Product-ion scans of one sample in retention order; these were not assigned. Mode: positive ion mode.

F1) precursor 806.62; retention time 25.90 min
mass/charge  RA
285.3337     104
476.3560     141
477.4235     120
478.4250     708
479.4304     149
494.4229     237
495.5546     341
496.4448     1000
497.4747     200
511.2388     139
528.3978     661
529.4200     381
545.5577     145
546.4145     990
547.3818     505
548.5206     114
561.3055     94
789.3051     124

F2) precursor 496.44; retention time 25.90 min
mass/charge  RA
143.8999     96
145.0642     43
218.0412     89
236.1358     1000
237.1888     110
238.2771     53
290.3275     53
291.3253     26
330.2046     28
335.1628     47
344.2519     23
346.2976     72
372.1597     35
477.2808     266
478.3755     645
479.5630     172

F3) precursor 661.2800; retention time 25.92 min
mass/charge  RA
221.2569     203
235.0561     118
247.2349     208
265.0519     153
291.1483     1000
299.1022     134
309.0635     128
323.2638     189
335.1075     445
425.1697     137
447.5180     127
529.1969     227
535.2584     390
573.3957     503
605.3859     758
606.6047     350
617.4484     285
643.3509     184

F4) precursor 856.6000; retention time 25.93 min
mass/charge  RA
478.3298     25
518.3215     26
528.4540     740
529.4544     198
546.4379     1000
547.5275     275
586.5001     25
600.5406     50
614.4695     39
640.4824     30
678.5494     24
692.5164     48
693.4736     29
706.5848     38
746.5892     56
747.5677     38
778.6762     30
786.7108     23

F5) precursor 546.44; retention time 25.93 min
mass/charge  RA
181.0547     55
199.2443     32
201.0638     42
209.1477     37
218.1835     37
236.1628     1000
237.2286     113
290.1202     138
368.3258     92
370.3704     47
396.2723     115
412.2953     32
423.3732     36
436.1037     167
437.3205     65
489.9732     36
528.4656     790
529.5023     175

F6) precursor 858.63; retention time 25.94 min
mass/charge  RA
528.4026     810
529.4279     366
530.4372     166
531.4302     35
546.3619     1000
547.4388     545
548.4714     237
549.5092     41
586.4240     33
600.4400     57
614.5483     35
692.5265     48
693.5242     44
706.4699     60
707.5660     49
746.5457     55
747.5981     33
748.6735     35

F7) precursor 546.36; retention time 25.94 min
mass/charge  RA
171.1602     35
173.2027     42
181.0182     36
184.0254     58
185.0912     43
200.1472     44
201.1779     42
236.1746     1000
237.1835     131
290.1678     91
368.2928     48
370.2833     62
396.2356     115
436.4543     112
437.3585     95
438.3157     57
528.4874     914
529.4272     355

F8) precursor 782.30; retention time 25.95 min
mass/charge  RA
285.2854     613
303.2403     23
311.2351     416
329.2325     31
437.2934     62
472.4692     21
511.2523     1000
521.4595     531
537.2778     317
538.7979     22
539.5009     118
546.4860     28
555.2978     57
747.5106     73
765.2539     117

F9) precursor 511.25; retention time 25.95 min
mass/charge  RA
191.0523     141
208.8801     66
211.1780     433
229.2424     325
265.1381     135
285.1988     1000
327.3408     148
475.2567     49
493.1908     27

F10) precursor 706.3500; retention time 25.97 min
mass/charge  RA
235.2538     141
236.1880     135
247.2504     250
256.0901     134
265.0926     230
289.2973     207
291.1390     1000
292.2657     829
299.2156     302
309.2382     162
318.3938     138
335.1023     492
336.2484     365
353.2305     147
574.2951     256
580.2012     469
618.4177     595
662.4297     450

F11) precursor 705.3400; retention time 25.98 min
mass/charge  RA
219.0533     75
235.0618     174
264.9894     131
279.0749     83
291.3030     1000
299.2746     128
305.2413     88
319.2683     81
335.2340     468
343.1292     72
353.2107     104
397.2747     109
485.2977     96
529.4265     83
573.4849     118
579.3203     316
617.4306     263
661.3649     368

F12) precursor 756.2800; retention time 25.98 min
mass/charge  RA
285.3094     780
303.1885     37
307.3143     27
428.3713     64
429.4812     27
437.1550     93
446.4145     111
495.4348     941
511.2320     1000
512.4640     28
513.1377     105
528.4237     118
529.4412     29
546.3819     143
547.4506     35
721.4473     138
739.3690     37

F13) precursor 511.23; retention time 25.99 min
mass/charge  RA
150.9800     20
191.0034     100
193.2315     23
208.8962     31
211.1024     547
229.1701     521
265.0605     97
285.1935     1000
327.2893     146
369.2224     33
475.2448     46
493.1983     42

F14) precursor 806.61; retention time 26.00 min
mass/charge  RA
285.2919     237
476.4017     187
477.3806     294
478.3769     485
494.4233     341
495.4113     390
496.4141     1000
497.4381     255
511.3215     221
528.4095     782
529.4248     427
530.5100     122
545.5771     178
546.4177     925
547.4202     555
548.4620     112
788.3368     207
789.3714     179

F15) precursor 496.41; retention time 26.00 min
mass/charge  RA
143.8819     111
175.0414     30
197.1742     26
198.2273     34
236.1944     1000
238.1373     27
289.8850     29
335.2939     45
384.4128     56
477.4337     273
478.4067     572
479.3813     165

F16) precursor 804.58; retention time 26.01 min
mass/charge  RA
259.1989     74
285.2937     107
333.2214     55
476.3376     587
477.4945     99
494.4089     1000
495.4666     237
511.3466     82
528.3832     752
529.4117     252
530.4759     54
543.4698     122
546.4641     888
547.4464     254
559.3599     95
561.4713     207
786.8593     74
787.4651     249

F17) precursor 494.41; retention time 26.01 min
mass/charge  RA
159.0704     66
182.1528     54
187.1703     127
218.0128     28
223.1055     26
231.2061     37
236.1688     1000
237.1386     120
259.1683     62
290.2491     70
346.3652     32
358.4206     38
360.1264     94
371.7605     39
397.9572     40
417.4613     52
476.4422     824
477.2576     78

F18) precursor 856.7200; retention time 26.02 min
mass/charge  RA
478.3694     30
492.2852     24
506.4182     24
528.4121     662
529.4193     157
546.4390     1000
547.4152     275
600.4609     60
601.4255     27
614.4485     35
678.5325     23
692.4988     63
693.4815     23
706.4658     56
707.5134     36
746.5569     73
747.6069     56
778.7064     30

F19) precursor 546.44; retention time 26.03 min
mass/charge  RA
152.0639     29
183.0423     25
236.1165     1000
237.1952     70
272.2028     34
290.1935     144
304.2795     26
368.4292     27
396.2880     73
397.3653     43
422.1212     28
424.6558     24
425.4449     47
436.4341     90
438.1907     28
468.6791     37
528.4210     831
529.4916     138

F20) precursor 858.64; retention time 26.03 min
mass/charge  RA
528.4203     745
529.4180     450
530.4564     136
546.4584     1000
547.4742     607
548.4072     250
549.5206     49
586.5311     36
600.5291     80
601.4821     49
614.2728     40
692.4862     69
693.5139     60
706.5223     82
707.5782     60
708.5742     41
746.6679     62
747.7000     62

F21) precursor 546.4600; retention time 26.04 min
mass/charge  RA
209.0677     41
236.1977     1000
237.2291     111
290.2077     162
293.3085     49
312.2556     37
342.2659     46
368.3171     44
382.4617     59
396.3246     215
397.4035     93
422.3150     76
436.4719     43
437.2665     93
450.5530     71
476.2986     56
528.4420     998
529.5099     475

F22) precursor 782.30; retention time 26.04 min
mass/charge  RA
285.2337     745
311.2669     520
329.2251     26
437.3027     58
511.2940     1000
521.4925     597
537.2636     358
539.3149     155
555.2648     173
747.4731     60
765.2947     125

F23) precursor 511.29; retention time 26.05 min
mass/charge  RA
159.0364     33
191.0502     163
208.8392     53
211.1186     423
229.2135     478
264.9919     193
285.2292     1000
327.3138     168
369.2202     20
475.3654     65
493.4996     58

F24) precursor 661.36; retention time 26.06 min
mass/charge  RA
218.9225     62
247.2407     144
291.2434     1000
309.3495     95
317.3591     155
335.3065     165
441.4415     86
469.1334     71
528.9853     91
529.6154     89
535.3999     147
550.2127     119
573.5296     133
592.4885     65
605.4183     466
606.5501     116
617.2969     249
642.4354     88

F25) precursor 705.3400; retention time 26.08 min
mass/charge  RA
220.9883     164
235.1025     235
247.1972     308
265.1665     154
279.0759     115
291.2743     1000
299.2360     142
309.0687     230
317.2642     305
335.2412     495
353.2315     130
379.1599     161
397.0048     106
485.4300     198
491.3886     83
579.3094     377
617.3972     444
661.4357     298

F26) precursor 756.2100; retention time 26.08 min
mass/charge  RA
285.2065     826
303.1404     30
428.4747     22
437.2906     97
495.4466     930
511.2817     1000
512.8263     109
546.4025     35
721.3571     81

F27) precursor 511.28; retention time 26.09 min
mass/charge  RA
191.0208     132
209.0639     23
211.1741     552
229.1752     524
265.0965     88
285.2136     1000
327.3644     119
369.2539     30
475.2430     51
493.4025     22

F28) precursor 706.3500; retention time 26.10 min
mass/charge  RA
235.0521     123
247.2728     252
248.3108     123
265.1024     166
279.1460     184
291.2803     843
292.2962     1000
309.2083     174
335.1860     301
336.1573     402
343.1187     167
359.9409     129
530.3802     241
574.4724     147
579.4100     173
580.3713     269
618.3980     431
662.4064     802

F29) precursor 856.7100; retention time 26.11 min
mass/charge  RA
425.3046     26
518.4215     26
528.4604     700
529.4451     169
546.4224     1000
547.4642     282
586.5152     25
600.4299     66
601.5832     35
614.3665     60
640.5741     25
692.4945     83
693.5768     53
706.5566     99
707.5795     53
746.4910     82
747.5440     49
778.5761     26

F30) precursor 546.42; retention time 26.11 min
mass/charge  RA
169.0636     45
236.0968     1000
237.1693     81
290.1926     155
304.3690     41
328.1434     37
332.3825     42
396.3395     291
397.7606     51
408.3718     73
409.2644     36
425.4734     81
436.3358     151
437.1443     37
468.2006     36
476.3880     80
528.4784     900
529.4222     128

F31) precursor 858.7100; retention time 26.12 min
mass/charge  RA
478.4340     53
528.4124     493
529.4270     827
530.4598     195
546.4238     768
547.4436     1000
548.4390     462
549.4841     48
587.5420     55
600.6885     74
601.5564     78
602.7110     61
693.5214     127
706.5543     55
707.5065     131
708.5323     57
747.5797     114
748.5867     98

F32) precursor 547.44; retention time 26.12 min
mass/charge  RA
169.0766     62
171.1320     51
236.1523     1000
237.0951     79
290.1094     89
291.3159     85
330.2073     85
332.2549     73
368.7173     72
382.2539     95
383.2174     83
396.3565     97
397.2606     56
436.4332     75
438.2335     73
528.4120     360
529.3747     529
530.4971     242

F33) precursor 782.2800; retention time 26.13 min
mass/charge  RA
285.3281     638
311.2710     480
329.2547     25
437.2963     42
463.3625     24
511.2408     1000
521.4553     615
537.2847     355
538.6464     23
539.3518     121
555.2913     396
747.5594     57
765.3882     112

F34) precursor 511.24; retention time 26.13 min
mass/charge  RA
183.0862     21
190.9843     156
208.8879     39
211.1479     551
229.2042     320
265.0193     217
285.2871     1000
327.2498     91
474.8817     22
475.4969     24
493.3438     28

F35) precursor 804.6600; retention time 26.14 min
mass/charge  RA
241.2256     121
259.1896     258
285.3008     449
333.3349     187
476.3802     506
477.4498     146
494.4467     852
495.3993     198
511.3633     373
528.4784     864
529.3687     354
543.5500     339
546.4209     753
547.4521     240
559.3012     206
561.5122     747
769.4972     131
787.4246     1000

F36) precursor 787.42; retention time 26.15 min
mass/charge  RA
231.0098     21
241.2257     125
259.2049     235
285.2410     210
333.2121     56
351.3143     23
437.1683     42
511.3716     89
543.3721     39
559.2847     100
561.4523     1000
577.2911     37
627.6508     22
727.9894     23
733.4877     60
751.4183     36
763.3239     25
769.5486     132

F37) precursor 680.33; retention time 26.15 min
mass/charge  RA
292.1942     49
424.4290     89
485.2088     63
511.3541     63
597.5723     60
598.8450     53
605.5055     56
617.3711     55
618.3866     54
619.2100     186
620.2094     86
621.4396     56
623.2977     147
643.1034     48
647.4492     83
661.3128     1000
662.3998     885
663.5538     371

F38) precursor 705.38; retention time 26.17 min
mass/charge  RA
220.9796     123
235.1081     166
247.2688     393
255.1560     130
265.0370     180
279.2502     139
291.2245     1000
299.1792     177
309.1522     167
317.3264     149
323.0843     162
335.2914     446
343.2382     179
529.3834     112
573.3717     123
579.3586     283
617.4540     370
661.4333     595

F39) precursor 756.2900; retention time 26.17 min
mass/charge  RA
285.2070     771
303.0656     26
437.2697     82
495.4443     882
511.2912     1000
512.3793     25
513.0161     98
721.3245     75

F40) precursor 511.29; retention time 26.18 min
mass/charge  RA
190.9660     129
193.1484     38
208.9773     27
211.1178     524
229.2145     528
265.0378     123
285.2109     1000
327.2662     152
369.3907     44
437.3389     20
475.3467     23
493.2742     21

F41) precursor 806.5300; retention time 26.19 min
mass/charge  RA
285.2008     415
476.3414     292
478.3270     351
494.4155     426
495.4211     377
496.5049     616
511.3235     312
528.4283     535
529.4061     509
544.4064     238
545.4565     233
546.4385     757
547.4456     517
561.4001     307
562.4677     588
563.4449     241
788.3646     1000
789.4745     457

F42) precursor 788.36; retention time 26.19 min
mass/charge  RA
241.0662     152
259.1516     512
260.2166     275
261.1327     60
286.2741     191
351.3397     73
486.3791     97
511.3064     59
512.3680     97
544.4911     101
559.2452     111
560.4855     209
561.4897     499
562.4065     1000
563.4089     99
734.3972     94
752.4025     94
770.5361     208

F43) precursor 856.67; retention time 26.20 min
mass/charge  RA
438.3181     21
478.4894     27
528.3927     676
529.4105     158
546.4398     1000
547.4009     293
572.4660     23
586.4446     37
600.4874     123
601.5601     23
614.4318     73
615.4849     20
692.6326     106
706.4686     98
707.5775     55
746.5695     113
747.5773     62
778.4807     42

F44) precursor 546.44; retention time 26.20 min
mass/charge  RA
180.9417     50
199.1435     50
213.2279     51
236.1204     1000
237.1198     69
290.2089     84
311.3741     60
312.1266     35
332.2969     39
344.2502     61
382.3275     103
396.2272     168
397.2779     52
436.1993     195
448.4539     36
476.4200     75
528.3837     954
529.4780     214

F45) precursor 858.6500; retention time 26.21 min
mass/charge  RA
528.4213     645
529.4202     348
530.5027     89
546.4504     1000
547.4655     462
548.4191     181
549.5223     37
600.4510     78
601.4591     41
614.4348     53
615.5053     39
692.5015     68
693.5527     50
706.4922     107
707.5275     84
746.6021     75
747.5704     73
748.6058     31

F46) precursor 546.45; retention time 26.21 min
mass/charge  RA
169.1171     29
181.0301     61
185.1090     33
200.1715     34
218.2248     29
236.1692     1000
237.2751     176
290.2863     96
293.0726     37
382.2206     103
396.2681     147
398.3667     49
415.4489     36
425.4246     31
436.4494     110
437.4597     56
528.4312     637
529.4503     377

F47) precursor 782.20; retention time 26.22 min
mass/charge  RA
285.3073     633
311.3107     399
329.1626     47
437.2360     46
511.2725     1000
521.4256     550
528.6503     25
537.2795     293
539.3339     131
555.2032     742
747.4327     85
765.3302     106

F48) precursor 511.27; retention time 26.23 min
mass/charge  RA
190.9921     108
193.0611     28
208.8185     23
211.0790     402
229.2571     322
264.9941     113
285.2867     1000
327.2330     66
475.2010     34
493.2804     51

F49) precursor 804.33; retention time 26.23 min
mass/charge  RA
241.2405     131
259.1541     242
285.2095     391
333.3381     193
474.3982     152
476.4289     268
492.3685     348
494.4272     619
495.4405     124
511.2559     393
528.4461     719
529.4368     269
543.5673     272
546.4365     715
547.4691     212
559.3024     281
561.5403     644
787.2885     1000

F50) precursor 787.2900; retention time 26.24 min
mass/charge  RA
231.1029     26
241.1817     174
259.2640     422
285.2690     176
295.1568     29
310.6931     40
335.3342     21
415.3124     24
485.2460     118
487.4255     41
511.3190     96
541.2380     57
543.3385     35
559.3853     185
561.4758     1000
653.3731     21
751.5374     53
769.5471     213

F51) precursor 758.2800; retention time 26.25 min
mass/charge  RA
285.2808     865
286.3043     167
303.1627     46
437.2422     84
438.2686     24
495.4739     759
496.4603     290
497.4924     34
511.3065     1000
512.3373     311
513.2188     198
514.1752     20
529.9808     23
721.3608     73
722.3929     33

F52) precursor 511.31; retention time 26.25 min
mass/charge  RA
190.9647     158
209.0259     34
211.1161     651
212.2265     71
229.2012     637
230.1889     93
265.0508     139
266.1055     30
285.2017     1000
286.3026     158
327.2972     113
369.1812     40
437.2720     22
475.2263     35
493.2560     32

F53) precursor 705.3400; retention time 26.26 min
mass/charge  RA
235.2010     179
247.2148     296
265.1800     180
279.1074     133
289.3297     177
291.1981     1000
299.3142     298
309.1971     135
317.1309     145
335.2176     590
343.2859     115
387.2982     89
425.2310     128
485.4267     120
529.3715     126
579.2530     301
617.4274     608
661.4576     486

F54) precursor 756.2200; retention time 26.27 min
mass/charge  RA
285.2224     804
303.2280     33
437.1952     76
495.4821     954
511.2450     1000
512.4852     30
513.1029     88
721.3465     88

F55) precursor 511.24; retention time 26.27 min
mass/charge  RA
183.1466     27
190.9833     138
211.1433     528
229.1948     433
265.0566     71
285.2731     1000
327.2299     127
369.3168     30
437.3165     22
475.3168     39

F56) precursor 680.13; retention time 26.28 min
mass/charge  RA
291.2615     46
425.2502     21
492.3358     24
528.4857     27
535.3159     22
573.3170     38
595.2839     22
597.4992     22
617.3841     26
618.3055     23
619.1489     46
623.5016     31
661.3697     1000
662.3542     169
663.4178     175

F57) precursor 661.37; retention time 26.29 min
mass/charge  RA
235.1426     277
291.2404     1000
299.0892     174
323.1966     124
335.1700     562
352.7420     141
423.0085     210
495.0349     165
535.2746     193
544.8536     173
549.5364     170
554.5566     165
573.4255     665
601.6524     207
605.3226     638
606.4244     352
643.2955     174
644.1758     182

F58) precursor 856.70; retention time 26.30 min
mass/charge  RA
518.4527     29
528.4617     624
529.4181     174
546.3991     1000
547.4077     281
586.4664     37
600.4796     88
601.5038     27
614.4467     45
615.3676     26
692.5576     95
693.5052     35
706.5395     95
707.5922     65
746.5915     79
747.5753     56
748.6204     25
778.6912     28

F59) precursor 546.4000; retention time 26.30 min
mass/charge  RA
169.1511     62
181.1012     41
199.0865     26
234.2599     34
236.1810     815
237.1558     26
290.2804     133
368.4305     26
382.1937     80
396.3606     188
397.2296     69
436.3465     129
437.4799     37
468.4523     25
476.4542     65
518.5989     50
528.3815     1000
529.4565     96

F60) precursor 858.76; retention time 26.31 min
mass/charge  RA
528.4237     485
529.4379     642
530.4347     135
546.4783     653
547.4092     1000
548.4449     313
600.4542     77
601.4613     82
615.4808     86
631.4937     112
693.4703     71
706.6702     54
707.5989     167
708.4643     51
746.6602     51
747.6600     107
748.6330     72
779.5976     63

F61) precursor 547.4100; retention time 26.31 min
mass/charge  RA
160.1172     58
162.1631     67
169.0861     67
195.1961     65
218.2331     63
236.1637     1000
237.1874     249
290.1302     95
291.3289     139
382.4567     83
384.0587     128
396.2006     134
397.2253     185
437.4197     116
477.3580     77
528.4484     631
529.4683     494
530.5070     225

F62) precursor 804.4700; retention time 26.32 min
mass/charge  RA
241.2679     177
259.2480     294
285.1944     396
333.3657     206
476.4183     231
492.3888     242
493.3966     130
494.4116     482
511.3179     521
528.4029     625
529.4240     278
543.5637     320
546.4037     576
547.4723     231
559.3030     327
561.3491     858
769.5029     129
787.3817     1000

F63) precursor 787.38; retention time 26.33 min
mass/charge  RA
241.2658     107
259.1973     214
285.2842     120
315.3685     24
333.3625     82
365.6505     30
485.3046     59
511.4166     156
523.3416     27
543.4532     128
559.4042     117
561.4490     1000
615.5770     38
651.7267     21
733.5256     39
751.6122     21
769.3465     155

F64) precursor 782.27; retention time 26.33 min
mass/charge  RA
285.2809     310
311.2960     248
329.1268     25
437.2866     28
511.2819     484
521.4702     316
537.2009     164
539.4391     64
555.2505     1000
747.4476     43
765.4225     52

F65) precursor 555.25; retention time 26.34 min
mass/charge  RA
182.9667     36
198.9860     83
228.9733     82
240.9112     37
253.1543     21
271.0259     561
273.2448     214
287.1625     141
289.0056     233
327.1382     173
329.0671     1000
345.0679     25
527.4124     22

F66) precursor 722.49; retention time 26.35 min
mass/charge  RA
291.2554     105
309.1461     34
335.1439     50
353.1600     25
397.1577     26
579.2759     29
617.3846     33
661.3822     36
705.3671     1000
706.4258     148

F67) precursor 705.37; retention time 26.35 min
mass/charge  RA
235.2285     178
255.1131     158
265.2719     108
273.2174     94
279.2224     115
291.1884     1000
299.2307     147
305.2107     93
309.1630     222
317.2373     173
335.2321     468
353.1500     140
387.3158     93
485.1788     110
573.3042     108
579.2378     279
617.4127     288
661.3555     355

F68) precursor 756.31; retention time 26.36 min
mass/charge  RA
285.2394     872
303.1850     34
437.2551     82
495.4620     931
511.2425     1000
512.8745     137
721.4334     70

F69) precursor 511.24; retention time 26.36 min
mass/charge  RA
190.9136     143
193.0686     21
208.9434     28
211.0591     547
229.1531     519
265.1195     127
285.2986     1000
327.2979     65
437.2253     28
475.2191     45
493.1786     37

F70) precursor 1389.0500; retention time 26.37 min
mass/charge  RA
692.2687     1000
694.2429     709
695.5181     981
696.6749     526
697.5853     811
718.3910     545
1038.0831    478
1311.9280    463
1316.8147    678
1319.2078    444
1324.5359    802
1356.3997    997
1358.2179    640
1361.7379    790
1363.9507    779
1369.3521    756
1370.4214    790
1371.5511    942

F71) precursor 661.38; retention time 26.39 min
mass/charge  RA
235.0570     106
291.2801     1000
292.3007     150
309.1392     133
310.9163     110
323.2844     118
335.2238     397
353.2435     177
529.1766     256
535.3603     303
545.1071     257
549.4137     308
550.3452     214
573.4812     211
605.4575     812
606.4635     176
617.4447     327
643.0919     204

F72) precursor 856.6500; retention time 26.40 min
mass/charge  RA
518.5079     27
528.3845     682
529.4853     166
546.4164     1000
547.4429     286
586.5707     42
598.5975     30
600.3897     102
601.4897     35
614.5374     66
631.4937     39
692.4893     84
693.5215     32
706.4621     121
707.4797     53
746.5139     109
747.4944     70
778.5396     45

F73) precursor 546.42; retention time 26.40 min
mass/charge  RA
163.0822     33
169.1721     30
193.0148     30
200.0397     44
218.1101     35
227.2577     51
236.1679     1000
237.1876     63
290.2126     134
382.2169     109
396.2947     123
436.3246     226
437.2003     62
438.3055     74
468.5015     30
476.4557     52
528.4477     792
529.4813     205

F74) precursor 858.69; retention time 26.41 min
mass/charge  RA
528.4301     498
529.4373     572
530.4783     210
546.4121     802
547.4492     1000
548.4622     285
549.5327     44
600.4771     46
601.5624     82
615.4934     44
631.5436     119
632.5475     46
693.4417     71
706.6050     83
707.5438     167
708.5428     52
747.6396     95
748.6556     73

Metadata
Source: Pelagomonas sp.
Mass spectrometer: LTQ XL
Study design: Total lipid extracts of five marine eukaryotic phytoplankton cultures were profiled by intact polar lipid mass spectrometry in positive mode. The design compares lipid profiles across different phytoplankton species, with one Pelagomonas culture grown without iron.
Preparation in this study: Total lipid extracts of phytoplankton cultures analysed by LC-MS on an LTQ XL in positive ion mode.
Extract: total lipid extract
Method: LTQ XL, positive mode
Medium: iron-free medium
Strain: CCMP1756
Data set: Eukaryotic marine phytoplankton cultures total lipid extracts positive mode
